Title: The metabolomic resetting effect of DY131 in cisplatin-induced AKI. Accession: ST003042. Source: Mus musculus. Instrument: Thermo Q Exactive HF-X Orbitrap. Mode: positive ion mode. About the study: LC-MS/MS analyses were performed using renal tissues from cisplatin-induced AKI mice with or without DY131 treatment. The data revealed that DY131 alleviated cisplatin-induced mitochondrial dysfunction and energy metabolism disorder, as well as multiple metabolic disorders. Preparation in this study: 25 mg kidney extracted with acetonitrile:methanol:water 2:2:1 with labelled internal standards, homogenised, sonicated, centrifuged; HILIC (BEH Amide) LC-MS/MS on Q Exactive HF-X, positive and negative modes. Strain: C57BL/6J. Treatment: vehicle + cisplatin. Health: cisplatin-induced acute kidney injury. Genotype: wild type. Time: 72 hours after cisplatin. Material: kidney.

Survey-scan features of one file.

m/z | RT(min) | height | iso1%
137.0 | 1.11 | 6.4e4 | -
99.1 | 1.12 | 1.5e5 | -
132.1 | 1.14 | 8.5e4 | -
141.1 | 1.15 | 7.4e4 | -
779.6 | 1.17 | 1.5e5 | -
181.0 | 1.17 | 9.2e4 | -
706.5 | 1.18 | 1.4e5 | 54
95.1 | 1.18 | 1.1e5 | -
716.5 | 1.18 | 1.0e5 | 56
109.1 | 1.20 | 2.1e5 | -
224.1 | 1.20 | 1.1e5 | -
879.6 | 1.20 | 1.0e5 | -
82.1 | 1.21 | 1.5e5 | -
752.6 | 1.23 | 3.5e5 | -
88.1 | 1.23 | 2.8e5 | -
206.1 | 1.23 | 2.1e5 | -
700.6 | 1.23 | 1.7e5 | -
217.1 | 1.23 | 1.1e5 | -
232.1 | 1.23 | 9.9e4 | -
520.5 | 1.23 | 7.5e4 | -
698.6 | 1.24 | 1.2e5 | 51
191.1 | 1.27 | 7.5e4 | -
208.2 | 1.29 | 1.9e5 | -
757.6 | 1.29 | 1.8e5 | -
274.2 | 1.29 | 6.0e4 | -
85.1 | 1.31 | 1.1e5 | -
140.1 | 1.32 | 2.3e5 | -
716.5 | 1.32 | 9.0e4 | -
649.5 | 1.32 | 5.5e4 | -
199.1 | 1.32 | 4.8e4 | -
94.1 | 1.35 | 1.1e5 | -
352.2 | 1.35 | 6.2e4 | -
127.1 | 1.38 | 2.9e5 | -
390.3 | 1.38 | 1.6e5 | -
83.1 | 1.40 | 4.1e5 | -
777.6 | 1.40 | 1.8e5 | -
858.6 | 1.40 | 7.8e4 | -
385.3 | 1.41 | 1.4e5 | -
736.6 | 1.42 | 1.8e5 | -
113.1 | 1.42 | 8.2e4 | -
224.1 | 1.44 | 1.1e5 | -
118.1 | 1.44 | 8.8e4 | -
98.1 | 1.45 | 7.8e4 | -
185.1 | 1.50 | 6.2e4 | -
144.1 | 1.52 | 3.4e5 | -
94.1 | 1.52 | 1.1e5 | -
138.1 | 1.53 | 1.2e5 | -
84.1 | 1.56 | 2.7e5 | -
183.1 | 1.56 | 1.9e5 | -
85.1 | 1.58 | 8.1e4 | -
140.1 | 1.59 | 3.8e5 | -
74.1 | 1.59 | 3.1e5 | -
109.1 | 1.59 | 1.3e5 | -
99.1 | 1.61 | 2.2e5 | -
81.0 | 1.62 | 1.7e5 | -
359.1 | 1.67 | 5.8e4 | -
779.6 | 1.68 | 1.4e5 | -
337.2 | 1.70 | 5.5e4 | -
118.1 | 1.71 | 8.3e4 | -
81.0 | 1.74 | 1.6e5 | -
296.1 | 1.76 | 1.7e5 | -
237.2 | 1.76 | 6.6e4 | -
86.1 | 1.77 | 3.9e5 | -
256.3 | 1.77 | 2.9e5 | 21
772.6 | 1.77 | 2.0e5 | 67
730.5 | 1.77 | 1.6e5 | -
116.1 | 1.77 | 8.6e4 | -
187.1 | 1.77 | 7.3e4 | -
143.1 | 1.77 | 5.4e4 | -
150.1 | 1.79 | 3.0e5 | -
207.1 | 1.79 | 6.1e4 | -
146.0 | 1.79 | 3.9e4 | -
700.5 | 1.80 | 7.3e4 | -
120.1 | 1.82 | 1.2e5 | -
838.6 | 1.82 | 1.2e5 | -
89.1 | 1.83 | 9.6e4 | -
781.6 | 1.85 | 3.2e5 | -
753.6 | 1.85 | 1.3e5 | -
148.1 | 1.86 | 8.4e4 | -
625.5 | 1.88 | 1.5e5 | -
727.5 | 1.88 | 1.2e5 | -
199.1 | 1.88 | 5.4e4 | -
837.6 | 1.89 | 2.8e5 | -
702.5 | 1.89 | 9.7e4 | -
168.1 | 1.89 | 5.8e4 | -
88.1 | 1.91 | 1.3e5 | -
247.1 | 1.91 | 1.1e5 | -
85.1 | 1.94 | 1.3e5 | -
194.2 | 1.95 | 1.2e5 | -
789.6 | 1.97 | 3.3e5 | -
180.1 | 1.97 | 8.1e4 | -
719.6 | 1.97 | 5.7e4 | -
813.6 | 1.98 | 2.4e5 | -
94.1 | 1.98 | 1.0e5 | -
244.1 | 2.00 | 6.7e4 | -
95.1 | 2.01 | 1.8e5 | -
226.2 | 2.01 | 9.0e4 | -
89.1 | 2.03 | 1.2e5 | -
187.1 | 2.03 | 6.7e4 | -
71.0 | 2.05 | 3.6e4 | -
74.1 | 2.06 | 2.6e5 | -
337.3 | 2.06 | 1.3e5 | -
154.1 | 2.06 | 3.9e4 | -
726.5 | 2.08 | 2.7e5 | -
628.5 | 2.11 | 1.0e5 | -
339.3 | 2.11 | 7.4e4 | -
82.0 | 2.11 | 5.0e4 | -
285.1 | 2.12 | 1.3e5 | -
127.1 | 2.12 | 6.7e4 | -
813.6 | 2.17 | 2.5e5 | -
771.6 | 2.17 | 1.9e5 | -
166.0 | 2.17 | 1.4e5 | -
167.1 | 2.17 | 1.2e5 | -
244.3 | 2.18 | 2.2e5 | -
140.1 | 2.20 | 2.8e5 | 16
212.1 | 2.20 | 1.1e5 | -
232.1 | 2.21 | 1.7e5 | -
89.1 | 2.21 | 9.7e4 | -
303.1 | 2.21 | 5.3e4 | -
143.1 | 2.23 | 5.1e4 | -
180.1 | 2.24 | 1.1e5 | -
626.5 | 2.24 | 8.1e4 | -
83.1 | 2.26 | 3.2e5 | -
754.5 | 2.27 | 2.1e5 | -
222.0 | 2.27 | 1.2e5 | -
838.6 | 2.27 | 8.6e4 | -
600.5 | 2.30 | 9.5e4 | -
251.1 | 2.30 | 8.0e4 | -
209.2 | 2.30 | 5.3e4 | -
814.6 | 2.32 | 8.5e4 | -
163.0 | 2.32 | 7.8e4 | -
326.1 | 2.32 | 5.9e4 | -
208.2 | 2.36 | 2.5e5 | -
211.1 | 2.36 | 1.4e5 | -
207.2 | 2.36 | 8.3e4 | -
731.5 | 2.38 | 2.2e5 | -
700.5 | 2.39 | 1.3e5 | -
212.2 | 2.39 | 1.0e5 | -
187.1 | 2.39 | 9.0e4 | -
143.1 | 2.39 | 7.2e4 | -
623.5 | 2.39 | 5.3e4 | -
702.5 | 2.41 | 2.0e5 | 51
366.3 | 2.41 | 1.2e5 | -
728.5 | 2.41 | 9.1e4 | -
342.3 | 2.41 | 6.6e4 | -
90.1 | 2.42 | 1.9e5 | -
148.1 | 2.42 | 7.4e4 | -
599.5 | 2.44 | 1.6e5 | -
81.0 | 2.44 | 1.2e5 | -
218.1 | 2.44 | 7.2e4 | -
381.2 | 2.44 | 5.2e4 | -
718.6 | 2.48 | 2.2e5 | 47
194.1 | 2.48 | 1.2e5 | -
747.6 | 2.50 | 3.7e5 | -
721.6 | 2.50 | 1.1e5 | -
714.5 | 2.50 | 9.2e4 | -
141.1 | 2.50 | 6.7e4 | -
132.1 | 2.51 | 8.4e4 | -
96.0 | 2.51 | 7.3e4 | -
71.6 | 2.51 | 2.7e4 | -
140.1 | 2.53 | 2.7e5 | -
601.5 | 2.53 | 9.3e4 | -
199.2 | 2.53 | 6.4e4 | -
720.6 | 2.54 | 2.0e5 | -
260.1 | 2.54 | 1.2e5 | -
704.5 | 2.54 | 1.0e5 | -
94.1 | 2.54 | 9.3e4 | -
303.1 | 2.54 | 6.8e4 | -
398.8 | 2.54 | 6.2e4 | -
201.0 | 2.56 | 7.6e4 | -
82.0 | 2.56 | 6.0e4 | -
360.3 | 2.57 | 5.5e4 | -
138.1 | 2.59 | 2.2e5 | -
186.1 | 2.59 | 1.7e5 | -
90.1 | 2.59 | 1.5e5 | -
162.1 | 2.59 | 1.5e5 | -
288.3 | 2.59 | 1.3e5 | -
144.1 | 2.59 | 8.7e4 | -
326.1 | 2.59 | 7.7e4 | -
224.1 | 2.59 | 5.5e4 | -
168.1 | 2.59 | 4.6e4 | -
99.1 | 2.60 | 2.6e5 | -
81.0 | 2.60 | 1.6e5 | -
253.1 | 2.60 | 9.4e4 | -
98.1 | 2.60 | 7.6e4 | -
575.5 | 2.60 | 7.4e4 | -
603.5 | 2.60 | 6.1e4 | -
146.1 | 2.60 | 3.5e4 | -
191.1 | 2.62 | 4.0e5 | -
169.1 | 2.62 | 2.6e5 | -
100.1 | 2.62 | 1.4e5 | -
867.6 | 2.62 | 1.4e5 | -
258.1 | 2.62 | 9.1e4 | -
313.3 | 2.62 | 6.8e4 | -
117.0 | 2.62 | 4.3e4 | -
285.1 | 2.63 | 2.0e5 | 18
290.1 | 2.63 | 1.3e5 | -
84.1 | 2.65 | 3.3e5 | -
95.1 | 2.65 | 3.0e5 | -
165.1 | 2.65 | 2.9e5 | -
140.1 | 2.65 | 2.3e5 | -
283.1 | 2.65 | 2.2e5 | -
160.1 | 2.65 | 1.1e5 | -
247.1 | 2.65 | 1.0e5 | -
127.1 | 2.65 | 7.5e4 | -
106.1 | 2.65 | 4.4e4 | -
83.1 | 2.66 | 3.5e5 | -
866.6 | 2.66 | 2.8e5 | -
129.1 | 2.66 | 2.2e5 | -
200.0 | 2.66 | 7.8e4 | -
85.1 | 2.66 | 6.7e4 | -
692.6 | 2.66 | 5.4e4 | -
202.1 | 2.66 | 4.9e4 | -
366.3 | 2.68 | 3.0e5 | -
339.3 | 2.68 | 1.6e5 | -
153.1 | 2.68 | 1.2e5 | -
94.0 | 2.68 | 8.5e4 | -
336.1 | 2.69 | 4.0e5 | -
864.6 | 2.69 | 2.8e5 | 67
193.1 | 2.69 | 1.1e5 | -
142.1 | 2.69 | 8.9e4 | -
256.3 | 2.71 | 2.6e5 | -
342.3 | 2.71 | 2.5e5 | -
340.3 | 2.71 | 2.3e5 | -
557.3 | 2.71 | 1.1e5 | -
508.3 | 2.72 | 1.6e5 | -
140.1 | 2.72 | 1.6e5 | -
337.3 | 2.72 | 1.6e5 | -
633.5 | 2.72 | 1.4e5 | -
882.6 | 2.72 | 1.4e5 | -
338.3 | 2.72 | 7.9e4 | -
858.6 | 2.74 | 3.4e5 | -
139.0 | 2.74 | 2.7e5 | -
361.3 | 2.75 | 1.2e5 | -
860.6 | 2.77 | 2.5e5 | -
484.3 | 2.78 | 2.2e5 | -
185.0 | 2.81 | 2.0e5 | -
728.5 | 2.83 | 4.0e5 | -
703.5 | 2.86 | 2.2e5 | -
199.0 | 2.90 | 3.0e5 | -
398.8 | 2.92 | 1.9e5 | -
239.1 | 2.92 | 1.8e5 | -
775.6 | 2.95 | 3.6e5 | -
692.6 | 2.95 | 3.3e5 | 35
676.5 | 2.95 | 1.5e5 | -
90.1 | 2.95 | 1.4e5 | -
690.5 | 2.96 | 2.8e5 | -
140.1 | 2.96 | 1.7e5 | -
384.1 | 2.96 | 1.2e5 | -
627.5 | 2.96 | 1.2e5 | -
97.0 | 2.98 | 3.2e5 | -
678.5 | 2.98 | 2.7e5 | -
81.0 | 2.98 | 1.2e5 | -
124.1 | 2.98 | 1.1e5 | -
375.1 | 2.98 | 1.0e5 | -
95.1 | 2.98 | 7.6e4 | -
206.1 | 2.99 | 2.8e5 | -
285.1 | 2.99 | 2.2e5 | -
129.1 | 2.99 | 1.8e5 | -
341.3 | 2.99 | 1.7e5 | -
288.3 | 2.99 | 1.4e5 | -
266.1 | 2.99 | 9.6e4 | -
132.1 | 2.99 | 8.1e4 | -
130.1 | 2.99 | 7.3e4 | -
196.0 | 2.99 | 6.8e4 | -
193.1 | 2.99 | 5.6e4 | -
83.0 | 3.01 | 2.9e5 | -
127.0 | 3.01 | 1.0e5 | -
286.1 | 3.02 | 2.8e5 | -
169.1 | 3.02 | 2.4e5 | -
247.1 | 3.02 | 1.7e5 | -
824.6 | 3.02 | 1.1e5 | -
162.0 | 3.02 | 9.3e4 | -
833.6 | 3.02 | 9.2e4 | -
98.1 | 3.02 | 8.1e4 | -
208.2 | 3.07 | 2.7e5 | -
83.1 | 3.08 | 3.9e5 | -
94.0 | 3.11 | 2.6e5 | -
157.0 | 3.16 | 2.5e5 | -
130.2 | 3.17 | 3.9e5 | -
154.1 | 3.17 | 2.1e5 | -
872.1 | 3.19 | 1.4e5 | -
499.1 | 3.19 | 1.1e5 | -
74.1 | 3.19 | 1.0e5 | -
497.1 | 3.19 | 1.0e5 | -
71.1 | 3.19 | 5.7e4 | -
179.0 | 3.20 | 3.8e5 | -
188.1 | 3.20 | 3.6e5 | -
340.0 | 3.20 | 3.6e5 | -
553.1 | 3.20 | 1.8e5 | -
551.1 | 3.20 | 1.6e5 | -
873.1 | 3.20 | 1.5e5 | -
448.0 | 3.20 | 1.5e5 | -
391.1 | 3.20 | 1.1e5 | -
555.1 | 3.20 | 9.8e4 | -
875.1 | 3.22 | 1.0e5 | 83
240.1 | 3.23 | 3.6e5 | 10
186.1 | 3.23 | 1.9e5 | -
192.1 | 3.23 | 1.2e5 | -
239.1 | 3.25 | 1.5e5 | -
572.3 | 3.25 | 1.3e5 | -
866.6 | 3.25 | 1.2e5 | -
121.0 | 3.25 | 6.1e4 | -
210.2 | 3.25 | 5.6e4 | -
194.0 | 3.25 | 5.4e4 | -
781.5 | 3.25 | 4.0e4 | -
757.6 | 3.26 | 1.4e5 | -
793.6 | 3.26 | 1.4e5 | -
148.0 | 3.26 | 1.2e5 | -
142.1 | 3.26 | 1.0e5 | -
96.0 | 3.26 | 7.6e4 | -
256.3 | 3.26 | 7.1e4 | -
143.1 | 3.26 | 6.0e4 | -
744.6 | 3.26 | 5.1e4 | -
101.1 | 3.28 | 3.9e5 | -
482.4 | 3.28 | 3.4e5 | 36
729.6 | 3.28 | 2.9e5 | -
169.1 | 3.28 | 2.8e5 | -
285.1 | 3.28 | 2.6e5 | -
554.3 | 3.28 | 1.8e5 | -
247.1 | 3.28 | 1.4e5 | -
326.1 | 3.28 | 1.0e5 | -
127.1 | 3.28 | 8.9e4 | -
152.1 | 3.28 | 7.8e4 | -
98.1 | 3.28 | 7.3e4 | -
175.0 | 3.28 | 5.5e4 | -
125.1 | 3.29 | 2.7e5 | -
480.4 | 3.29 | 2.4e5 | -
530.3 | 3.29 | 2.3e5 | -
279.2 | 3.29 | 1.7e5 | -
170.1 | 3.29 | 9.9e4 | -
95.1 | 3.29 | 6.9e4 | -
161.1 | 3.29 | 6.5e4 | -
343.3 | 3.29 | 5.6e4 | -
238.1 | 3.29 | 4.1e4 | -
140.1 | 3.31 | 1.6e5 | -
741.5 | 3.31 | 1.1e5 | 65
132.1 | 3.31 | 9.2e4 | -
180.1 | 3.31 | 7.1e4 | -
352.1 | 3.31 | 5.8e4 | -
254.0 | 3.31 | 3.5e4 | -
248.1 | 3.32 | 3.9e5 | -
97.0 | 3.32 | 2.5e5 | -
723.5 | 3.32 | 1.2e5 | -
726.6 | 3.32 | 1.2e5 | -
225.0 | 3.32 | 8.2e4 | -
220.0 | 3.34 | 2.7e5 | -
470.3 | 3.34 | 1.8e5 | -
391.8 | 3.34 | 1.4e5 | -
339.1 | 3.34 | 1.3e5 | -
289.1 | 3.34 | 6.9e4 | -
118.1 | 3.34 | 6.8e4 | -
252.2 | 3.34 | 3.8e4 | -
218.1 | 3.35 | 2.6e5 | -
199.0 | 3.35 | 2.2e5 | -
242.1 | 3.35 | 1.3e5 | -
201.0 | 3.35 | 1.2e5 | -
167.2 | 3.35 | 6.1e4 | -
236.1 | 3.35 | 4.7e4 | -
261.1 | 3.37 | 1.3e5 | -
358.2 | 3.37 | 9.5e4 | -
158.1 | 3.37 | 8.7e4 | -
835.7 | 3.38 | 1.3e5 | 48
315.2 | 3.38 | 5.9e4 | -
504.3 | 3.40 | 1.4e5 | -
199.1 | 3.40 | 1.2e5 | -
505.8 | 3.40 | 1.1e5 | -
237.2 | 3.40 | 8.1e4 | -
783.6 | 3.41 | 2.9e5 | -
147.0 | 3.41 | 2.6e5 | -
88.1 | 3.41 | 2.5e5 | -
219.1 | 3.41 | 2.3e5 | -
505.3 | 3.41 | 2.0e5 | -
396.1 | 3.41 | 1.7e5 | -
355.0 | 3.41 | 1.5e5 | -
491.3 | 3.41 | 1.5e5 | -
356.3 | 3.41 | 1.2e5 | -
324.1 | 3.41 | 1.0e5 | -
365.1 | 3.41 | 8.3e4 | -
187.1 | 3.41 | 6.1e4 | -
778.1 | 3.41 | 5.1e4 | -
422.3 | 3.43 | 2.8e5 | -
339.1 | 3.43 | 2.0e5 | -
415.2 | 3.43 | 1.8e5 | -
303.1 | 3.43 | 1.2e5 | -
282.1 | 3.43 | 1.1e5 | -
328.2 | 3.43 | 9.7e4 | -
204.1 | 3.43 | 8.6e4 | -
279.1 | 3.43 | 7.0e4 | -
462.4 | 3.43 | 6.0e4 | -
149.1 | 3.43 | 5.2e4 | -
144.1 | 3.43 | 4.7e4 | -
442.3 | 3.44 | 3.0e5 | -
529.3 | 3.44 | 2.6e5 | -
156.1 | 3.44 | 1.5e5 | -
386.3 | 3.44 | 1.3e5 | -
450.8 | 3.46 | 2.9e5 | -
442.8 | 3.46 | 2.1e5 | -
440.3 | 3.46 | 1.8e5 | -
436.4 | 3.46 | 1.7e5 | -
